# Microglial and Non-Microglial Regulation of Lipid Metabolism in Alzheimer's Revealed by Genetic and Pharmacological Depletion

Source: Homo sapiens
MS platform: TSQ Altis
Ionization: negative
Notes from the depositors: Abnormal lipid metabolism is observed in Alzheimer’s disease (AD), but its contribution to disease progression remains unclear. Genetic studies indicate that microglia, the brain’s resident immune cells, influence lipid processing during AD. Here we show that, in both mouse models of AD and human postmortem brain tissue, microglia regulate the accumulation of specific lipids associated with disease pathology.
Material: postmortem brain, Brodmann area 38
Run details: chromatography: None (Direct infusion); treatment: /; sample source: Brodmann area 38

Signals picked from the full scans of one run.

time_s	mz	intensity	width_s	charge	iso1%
3	739.3	3.9e4	8	-	-
3	867.0	2.9e4	4	-	-
3	995.2	2.2e4	2	-	-
4	800.3	1.9e4	6	-	-
5	697.8	3.5e4	3	-	-
5	731.4	3.0e4	7	-	-
5	645.7	2.7e4	4	-	-
6	707.9	4.5e4	4	-	-
6	826.3	2.5e4	4	-	-
6	945.3	2.3e4	5	-	-
6	678.4	5.2e5	3	1	58
6	676.3	2.4e5	3	1	55
6	675.2	1.9e5	3	-	-
6	673.3	1.1e5	3	-	-
6	856.1	1.9e4	5	-	-
6	969.0	1.4e4	3	-	-
7	689.8	6.1e4	12	-	-
7	631.2	4.9e4	8	-	-
7	704.4	4.4e4	6	-	-
7	958.6	3.9e4	5	-	-
7	626.8	3.6e4	4	-	-
7	733.9	2.4e4	6	-	-
7	993.6	2.4e4	4	-	-
8	933.8	3.4e4	10	-	-
8	964.0	3.2e4	4	-	-
9	691.1	5.0e4	6	-	-
9	940.7	3.8e4	7	-	-
9	664.4	3.7e4	15	-	-
9	612.2	2.5e4	6	-	-
9	987.9	2.2e4	5	-	-
10	859.5	5.9e4	13	-	-
10	925.5	5.6e4	6	-	-
10	924.6	5.1e4	5	-	-
10	699.4	4.8e4	9	-	-
10	783.9	4.5e4	5	-	-
10	695.2	4.3e4	7	-	-
10	927.9	4.1e4	7	-	-
10	613.3	3.4e4	8	-	-
10	771.8	3.3e4	8	-	-
10	891.2	2.8e4	6	-	-
10	995.3	2.6e4	6	-	-
10	997.0	4.1e4	10	-	-
10	972.2	3.4e4	11	-	-
10	912.9	3.0e4	7	-	-
10	986.5	2.9e4	10	-	-
11	718.6	5.9e4	8	-	-
11	717.4	5.1e4	15	-	-
11	980.7	4.7e4	5	-	-
11	666.0	4.7e4	6	-	-
11	703.1	4.5e4	7	-	-
11	620.3	2.8e4	6	-	-
12	773.0	5.8e4	11	-	-
12	726.8	5.4e4	6	-	-
12	641.9	4.9e4	8	-	-
12	855.0	4.1e4	4	-	-
12	892.0	3.8e4	12	-	-
12	945.7	3.8e4	6	-	-
12	606.5	3.4e4	9	-	-
13	908.8	5.5e4	19	-	-
13	714.1	5.3e4	6	-	-
13	636.3	5.1e4	14	-	-
13	623.3	4.9e4	6	-	-
13	953.4	4.2e4	8	-	-
13	910.8	4.0e4	6	-	-
13	896.7	3.9e4	31	-	-
13	965.5	3.7e4	18	-	-
14	693.1	5.7e4	9	-	-
14	738.1	5.4e4	9	-	-
14	901.3	5.4e4	6	-	-
14	998.4	4.3e4	18	1	50
14	977.6	4.2e4	10	-	-
14	985.9	3.2e4	5	-	-
14	668.7	7.1e4	16	-	-
14	904.8	6.4e4	16	-	-
14	637.4	6.1e4	12	-	-
14	879.7	5.9e4	7	-	-
14	725.5	5.6e4	6	-	-
14	714.9	4.8e4	6	-	-
14	758.1	4.8e4	14	-	-
14	752.1	4.5e4	6	-	-
14	732.3	4.3e4	6	-	-
14	653.0	3.9e4	9	-	-
14	706.8	3.8e4	8	-	-
14	997.6	3.0e4	18	-	-
15	763.1	8.8e4	13	-	-
15	716.3	7.0e4	13	-	-
15	728.0	6.6e4	7	-	-
15	711.6	6.5e4	5	-	-
15	706.1	5.1e4	6	-	-
15	712.3	5.1e4	7	-	-
15	781.4	4.7e4	6	-	-
15	802.4	4.7e4	11	-	-
15	900.7	4.0e4	13	-	-
15	991.6	3.3e4	7	-	-
16	631.6	6.8e4	11	-	-
16	976.0	6.4e4	10	-	-
16	817.8	6.0e4	4	-	-
16	657.5	5.9e4	11	-	-
16	626.5	5.6e4	9	-	-
16	731.5	5.5e4	8	-	-
